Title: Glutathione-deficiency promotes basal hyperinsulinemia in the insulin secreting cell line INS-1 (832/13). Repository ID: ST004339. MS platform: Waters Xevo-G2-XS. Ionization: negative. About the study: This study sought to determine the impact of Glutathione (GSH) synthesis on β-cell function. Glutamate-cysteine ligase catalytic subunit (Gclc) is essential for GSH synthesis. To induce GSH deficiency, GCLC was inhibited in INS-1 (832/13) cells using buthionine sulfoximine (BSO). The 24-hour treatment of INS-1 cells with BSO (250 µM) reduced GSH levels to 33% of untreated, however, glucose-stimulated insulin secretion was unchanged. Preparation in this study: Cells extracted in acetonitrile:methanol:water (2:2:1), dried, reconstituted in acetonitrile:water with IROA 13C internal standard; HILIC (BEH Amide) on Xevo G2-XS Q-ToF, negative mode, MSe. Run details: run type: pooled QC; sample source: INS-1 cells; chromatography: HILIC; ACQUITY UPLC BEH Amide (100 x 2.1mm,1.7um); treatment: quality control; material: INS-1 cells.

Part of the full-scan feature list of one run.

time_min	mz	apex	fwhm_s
0.35	398.939	6.8e5	1
0.35	387.159	2.2e5	2
0.37	239.068	2.0e5	2
0.38	346.978	2.8e6	2
0.38	280.986	7.6e5	2
0.39	368.980	2.1e6	2
0.39	421.436	5.1e5	2
0.39	422.610	1.2e5	1
0.40	421.233	4.9e6	2
0.40	307.199	3.3e6	2
0.40	337.209	2.6e6	2
0.40	187.009	2.4e6	2
0.40	351.225	1.9e6	1
0.40	321.214	7.5e5	2
0.41	293.185	4.7e6	2
0.41	309.179	1.8e6	1
0.41	279.166	1.3e6	1
0.41	395.253	1.2e6	2
0.41	267.150	5.9e5	2
0.41	661.444	1.5e5	1
0.41	465.312	7.7e6	2
0.41	466.312	4.0e6	1
0.41	251.136	2.6e6	2
0.41	381.236	2.2e6	2
0.41	266.154	1.8e6	2
0.41	295.164	1.7e6	1
0.41	465.525	7.9e5	1
0.41	463.293	4.2e5	2
0.41	466.710	1.9e5	1
0.41	96.960	1.3e5	2
0.41	466.812	1.3e5	1
0.42	265.316	4.1e5	2
0.42	367.225	3.2e5	2
0.42	435.208	1.3e5	2
0.42	473.293	1.1e7	2
0.42	474.291	6.3e6	2
0.42	473.503	2.2e6	2
0.42	353.204	1.5e6	1
0.42	439.276	8.0e5	2
0.42	473.788	5.5e5	2
0.42	457.257	5.4e5	1
0.42	426.970	2.8e5	2
0.43	425.262	1.6e6	2
0.43	239.071	2.2e5	2
0.43	209.087	1.2e5	2
0.43	397.230	1.2e6	2
0.43	411.247	1.8e5	2
0.44	250.148	9.8e5	1
0.44	383.215	7.8e5	1
0.44	483.303	5.2e5	2
0.44	459.234	1.0e5	1
0.44	469.288	8.1e5	1
0.45	340.207	4.0e6	2
0.45	339.388	1.2e6	2
0.45	341.201	1.1e6	2
0.45	441.256	5.5e5	2
0.45	687.380	1.8e5	2
0.45	226.021	1.6e5	2
0.45	326.194	6.4e6	2
0.45	325.369	3.6e6	2
0.45	327.188	3.4e6	2
0.45	325.604	7.4e5	2
0.45	326.524	4.1e5	2
0.45	417.214	3.5e5	2
0.45	673.363	3.3e5	2
0.45	427.240	2.7e5	2
0.45	327.517	2.3e5	2
0.45	527.330	1.9e5	2
0.45	340.542	1.3e5	2
0.45	328.702	1.1e5	2
0.46	339.206	8.4e6	3
0.46	513.314	3.2e5	2
0.46	659.348	3.1e5	2
0.46	489.280	1.1e5	2
0.46	311.177	1.1e7	3
0.46	325.194	9.8e6	2
0.46	312.177	6.4e6	2
0.46	311.348	2.8e6	2
0.46	313.171	2.6e6	2
0.46	183.013	1.3e6	3
0.46	312.345	1.2e6	2
0.46	311.578	6.9e5	2
0.46	197.030	2.3e5	2
0.46	313.504	1.5e5	1
0.46	312.566	1.1e5	1
0.46	481.300	9.9e4	3
0.47	485.281	2.5e5	2
0.47	645.331	2.3e5	2
0.47	297.161	8.6e6	1
0.47	298.160	3.4e6	2
0.47	297.328	1.1e6	2
0.47	299.156	1.0e6	2
0.47	1175.786	3.4e5	2
0.47	298.473	1.3e5	2
0.47	631.316	1.2e5	2
0.47	1173.771	1.2e5	2
0.47	471.264	1.1e5	2
0.48	915.608	1.1e6	2
0.48	557.339	1.7e5	2
0.48	293.145	1.4e5	1
0.48	283.139	1.3e5	2
0.48	969.616	1.1e5	2
0.48	571.353	9.8e4	2
0.48	913.589	3.2e5	2
0.48	491.343	1.5e5	1
0.49	485.072	1.0e6	2
0.49	309.155	2.5e5	3
0.49	387.037	1.6e5	2
0.49	529.307	1.5e5	2
0.49	251.097	1.1e6	2
0.49	203.004	3.1e5	2
0.49	295.140	1.6e5	2
0.50	403.068	6.6e5	2
0.50	333.231	4.4e5	1
0.50	233.156	1.9e5	2
0.50	303.203	1.9e5	2
0.50	305.035	1.8e5	1
0.50	875.537	1.3e5	2
0.50	793.518	1.1e5	2
0.50	601.366	1.0e5	2
0.50	165.042	1.0e5	2
0.50	321.177	7.5e6	2
0.50	273.127	2.6e5	2
0.50	199.171	2.2e5	2
0.50	321.504	1.8e5	1
0.50	677.409	1.3e5	2
0.50	873.522	1.0e5	2
0.51	655.428	3.4e6	1
0.51	343.175	1.2e6	1
0.51	653.411	6.6e5	2
0.51	309.043	3.2e5	1
0.51	727.448	1.8e5	2
0.51	329.382	1.6e5	1
0.51	275.168	1.6e5	5
0.51	655.685	1.4e5	1
0.51	365.026	1.2e5	1
0.51	475.264	1.1e5	2
0.51	564.347	9.9e4	2
0.51	807.499	9.9e4	2
0.52	329.050	6.1e6	2
0.52	388.157	3.4e6	2
0.52	307.159	2.6e5	2
0.52	388.359	1.2e5	1
0.52	374.247	8.4e6	2
0.52	239.062	2.6e5	2
0.52	420.250	2.3e5	2
0.52	82.954	1.5e5	3
0.54	599.360	1.6e5	2
0.54	828.558	1.1e5	3
0.54	283.266	1.1e7	2
0.54	284.267	3.6e6	1
0.54	281.247	7.3e5	1
0.54	830.568	1.4e5	2
0.55	255.235	1.0e7	2
0.55	211.097	9.9e4	3
0.56	297.243	1.9e6	1
0.56	227.201	2.9e5	2
0.56	195.137	6.3e5	2
0.56	239.128	4.5e5	2
0.56	341.179	3.6e5	2
0.56	389.235	1.9e5	3
0.56	417.266	1.1e5	4
0.56	132.995	1.1e5	3
0.57	615.355	2.2e5	1
0.58	659.542	3.1e5	1
0.58	327.165	2.3e5	2
0.58	299.259	1.9e6	2
0.58	199.006	2.5e5	2
0.58	415.251	1.1e5	1
0.59	121.028	2.5e5	1
0.59	301.217	1.7e5	2
0.59	613.336	1.6e5	2
0.59	433.318	1.1e5	2
0.60	207.011	4.3e5	2
0.60	171.137	3.3e5	2
0.61	472.345	2.0e5	1
0.61	474.358	1.8e5	1
0.61	446.329	5.1e5	1
0.61	444.315	3.6e5	1
0.61	365.341	2.6e5	2
0.61	185.026	1.8e5	2
0.61	357.279	1.0e5	2
0.62	418.298	2.5e5	2
0.62	355.263	2.2e5	2
0.62	416.283	1.0e5	2
0.62	305.246	4.8e5	2
0.62	329.248	4.4e5	2
0.62	395.243	3.3e5	2
0.62	309.280	2.2e5	2
0.62	331.263	2.1e5	2
0.62	311.293	1.6e5	2
0.62	307.264	9.7e4	2
0.62	357.147	9.7e4	1
0.63	281.250	5.5e6	2
0.63	303.232	2.9e6	2
0.63	281.556	1.4e5	2
0.63	284.267	2.8e6	3
0.63	327.232	1.6e6	3
0.63	283.580	2.5e5	2
0.63	284.577	1.2e5	2
0.64	283.432	8.2e5	2
0.64	589.515	1.5e5	2
0.64	587.499	1.0e5	2
0.64	279.231	3.6e6	3
0.65	390.266	4.3e5	3
0.65	388.251	2.6e5	3
0.65	267.234	1.2e5	3
0.65	269.246	3.9e5	3
0.66	561.485	1.8e5	2
0.66	277.216	7.0e5	2
0.67	256.237	4.7e6	2
0.67	255.392	1.9e6	2
0.67	253.217	1.8e6	3
0.67	256.391	6.6e5	2
0.67	255.601	4.7e5	2
0.67	171.012	1.5e5	2
0.67	255.238	9.0e6	2
0.67	533.456	5.2e5	2
0.68	362.236	3.7e5	2
0.68	241.216	7.9e5	2
0.68	251.201	1.5e5	1
0.69	227.201	4.4e6	1
0.69	225.184	1.8e5	2
0.69	865.803	3.9e5	2
0.69	841.799	2.3e5	2
0.69	843.814	1.5e5	2
0.69	867.816	9.9e4	1
0.70	865.508	1.0e7	2
0.70	841.507	8.0e6	2
0.70	843.518	7.4e6	2
0.70	867.521	6.4e6	2
0.70	845.535	4.2e6	2
0.70	839.489	2.5e5	2
0.70	833.533	2.1e5	2
0.70	857.534	1.6e5	2
0.70	831.520	1.4e5	2
0.70	797.175	1.1e5	2
0.70	199.169	1.0e5	2
0.71	821.535	1.5e7	2
0.71	817.506	1.3e7	2
0.71	791.491	9.8e6	2
0.71	819.810	3.1e6	2
0.71	805.509	1.4e6	2
0.71	815.489	1.4e6	2
0.71	765.474	9.1e5	2
0.71	795.805	8.4e5	2
0.71	783.519	7.7e5	2
0.71	789.473	7.0e5	2
0.71	781.505	6.7e5	2
0.71	820.180	5.1e5	2
0.71	817.795	5.0e5	2
0.71	793.789	4.8e5	2
0.71	819.951	4.3e5	2
0.71	791.773	3.7e5	2
0.71	809.536	2.8e5	2
0.71	811.547	2.2e5	2
0.71	767.768	1.9e5	2
0.71	763.459	1.0e5	2
0.71	819.525	2.2e7	2
0.71	771.519	1.6e7	2
0.71	773.535	1.6e7	2
0.71	795.522	1.5e7	2
0.71	745.506	1.3e7	2
0.71	793.504	1.2e7	2
0.71	769.503	1.1e7	2
0.71	797.533	1.0e7	2
0.71	743.489	6.8e6	2
0.71	767.489	5.3e6	2
0.71	776.504	2.8e6	1
0.71	717.470	2.1e6	2
0.71	741.471	1.7e6	2
0.71	759.518	1.5e6	2
0.71	771.799	9.2e5	2
0.71	773.814	8.1e5	2
0.71	745.778	7.7e5	2
0.71	757.502	7.0e5	2
0.71	731.485	4.6e5	2
0.71	769.785	4.3e5	2
0.71	785.532	3.3e5	2
0.71	743.764	3.1e5	1
0.71	715.457	2.9e5	2
0.71	804.530	2.8e5	2
0.71	784.519	2.1e5	3
0.71	779.498	1.9e5	2
0.71	755.486	1.7e5	2
0.71	774.050	1.7e5	2
0.71	747.136	1.7e5	1
0.71	796.040	1.7e5	2
0.71	321.210	1.5e5	2
0.71	773.164	1.2e5	2
0.71	770.009	1.2e5	2
0.71	747.286	1.1e5	1
0.71	794.021	1.1e5	2
0.72	746.004	2.2e5	2
0.72	739.454	1.8e5	2
0.72	719.486	1.7e6	2
0.72	250.112	8.0e5	2
0.72	571.279	2.6e5	1
0.72	299.259	2.5e5	2
0.72	297.243	2.4e5	3
0.72	234.064	1.9e5	2
0.72	733.499	1.6e5	2
0.72	400.178	1.1e5	1
0.72	419.255	1.1e5	1
0.72	269.212	1.0e5	2
0.73	747.518	1.1e7	2
0.73	557.301	2.9e6	1
0.73	747.795	5.0e5	1
0.73	503.351	4.2e5	1
0.73	529.267	3.5e5	1
0.73	523.318	2.8e5	1
0.73	583.313	2.5e5	1
0.73	157.122	2.3e5	1
0.73	748.019	1.5e5	2
0.73	309.170	1.4e5	2
0.73	143.107	2.0e6	2
0.73	475.318	8.9e5	1
0.73	293.176	8.0e5	2
0.73	236.104	7.3e5	2
0.73	221.153	5.4e5	1
0.73	501.337	3.7e5	2
0.73	248.079	3.7e5	2
0.73	353.046	3.0e5	1
0.73	976.699	1.7e5	1
0.73	473.301	1.4e5	1
0.73	220.146	1.3e5	2
0.74	950.685	5.4e5	1
0.74	924.670	5.1e5	1
0.74	952.700	3.4e5	1
0.74	948.668	2.0e5	1
0.74	878.593	1.9e5	4
0.74	900.669	1.6e5	2
0.74	928.703	1.6e5	1
0.74	876.578	1.6e5	2
0.74	974.687	1.4e5	2
0.74	880.605	1.2e5	3
0.74	748.527	7.1e6	3
0.74	826.560	1.1e6	3
0.74	852.576	7.8e5	4
0.74	866.592	7.5e5	4
0.74	854.591	4.5e5	5
0.74	868.606	4.3e5	4
0.74	850.563	3.2e5	3
0.74	864.575	3.0e5	3
0.74	748.804	2.2e5	2
0.74	892.608	1.5e5	5
0.74	801.559	1.3e5	3
0.74	812.540	1.3e5	2
0.74	902.686	1.2e5	2
0.74	890.594	1.2e5	5
0.75	788.527	5.5e6	2
0.75	722.514	3.8e6	2
0.75	792.555	1.6e6	3
0.75	840.577	1.1e6	3
0.75	786.510	6.2e5	2
0.75	842.590	3.8e5	3
0.75	721.495	2.3e5	3
0.75	814.555	2.0e5	3
0.75	746.789	1.4e5	2
0.75	788.809	1.2e5	2
0.75	764.523	7.0e6	2
0.75	762.509	6.2e6	2
0.75	790.545	5.2e6	2
0.75	766.540	4.9e6	3
0.75	816.571	1.1e6	3
0.75	760.498	1.1e6	2
0.75	736.494	9.5e5	3
0.75	802.560	8.0e5	4
0.75	830.592	4.3e5	5
0.75	844.606	4.3e5	4
0.75	764.806	2.0e5	2
0.75	762.792	1.8e5	2
0.75	752.531	1.4e5	3
0.76	738.507	1.9e6	3
0.76	776.546	1.6e6	3
0.76	716.523	1.0e6	4
0.76	818.586	9.4e5	3
0.76	742.540	7.8e5	4
0.76	804.574	7.6e5	4
0.76	744.552	5.1e5	5
0.76	714.506	3.9e5	4
0.77	688.493	1.7e5	4
0.83	255.232	3.5e5	18
0.83	283.263	2.0e5	19
0.84	325.183	1.1e5	56
0.89	157.122	1.9e5	3
0.96	924.671	2.3e5	3
0.96	950.688	2.0e5	3
0.96	952.703	1.3e5	3
0.96	874.657	1.2e5	3
0.96	143.107	2.9e6	4
0.96	309.204	1.4e5	3
1.04	823.561	1.3e5	2
1.09	293.176	1.1e5	3
1.14	80.916	1.4e5	11
1.14	78.917	1.1e5	11
1.18	296.080	1.6e5	11
1.19	134.046	6.5e5	12
1.23	842.589	1.9e5	30
1.29	844.606	2.5e5	30
